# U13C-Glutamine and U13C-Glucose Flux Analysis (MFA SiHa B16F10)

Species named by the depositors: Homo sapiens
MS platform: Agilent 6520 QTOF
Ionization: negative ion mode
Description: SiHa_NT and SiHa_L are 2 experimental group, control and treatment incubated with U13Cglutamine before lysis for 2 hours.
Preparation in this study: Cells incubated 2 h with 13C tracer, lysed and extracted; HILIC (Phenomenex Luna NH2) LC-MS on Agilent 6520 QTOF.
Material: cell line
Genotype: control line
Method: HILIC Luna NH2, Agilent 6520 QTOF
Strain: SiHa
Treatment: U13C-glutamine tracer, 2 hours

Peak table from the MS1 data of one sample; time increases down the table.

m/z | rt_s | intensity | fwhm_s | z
465.159 | 10 | 1.5e3 | 11 | -
335.900 | 12 | 1.1e3 | 45 | -
234.924 | 14 | 9.8e2 | 7 | -
254.902 | 16 | 1.0e3 | 22 | -
396.862 | 18 | 1.3e3 | 70 | -
727.989 | 19 | 1.1e3 | 13 | -
249.031 | 22 | 2.3e3 | 9 | -
691.974 | 28 | 9.8e2 | 88 | -
234.923 | 32 | 1.1e3 | 33 | -
272.100 | 32 | 9.5e2 | 7 | -
465.160 | 33 | 1.5e3 | 15 | -
291.098 | 33 | 1.1e3 | 6 | -
266.151 | 34 | 1.0e3 | 102 | -
392.293 | 35 | 1.7e3 | 10 | -
209.067 | 35 | 1.0e3 | 31 | -
847.636 | 36 | 1.1e3 | 41 | -
327.027 | 36 | 9.2e2 | 19 | -
274.050 | 39 | 9.5e2 | 8 | -
194.904 | 41 | 1.2e3 | 10 | -
354.858 | 41 | 9.4e2 | 29 | -
134.971 | 42 | 1.1e3 | 9 | -
465.160 | 44 | 1.8e3 | 10 | -
288.908 | 44 | 1.3e3 | 17 | -
306.075 | 47 | 9.3e2 | 48 | -
254.905 | 50 | 1.1e3 | 41 | -
335.901 | 50 | 1.1e3 | 80 | -
249.030 | 53 | 2.3e3 | 26 | -
258.918 | 54 | 1.7e3 | 7 | -
263.010 | 55 | 1.9e3 | 21 | -
261.059 | 55 | 1.2e3 | 7 | -
209.070 | 55 | 9.4e2 | 16 | -
176.930 | 56 | 1.2e3 | 11 | -
274.054 | 56 | 1.1e3 | 12 | -
396.866 | 58 | 9.3e2 | 12 | -
272.102 | 59 | 1.0e3 | 23 | -
270.881 | 61 | 1.5e3 | 33 | -
334.140 | 63 | 9.8e2 | 18 | -
227.201 | 64 | 2.0e3 | 99 | 1
263.008 | 66 | 1.9e3 | 52 | -
288.909 | 69 | 1.3e3 | 43 | -
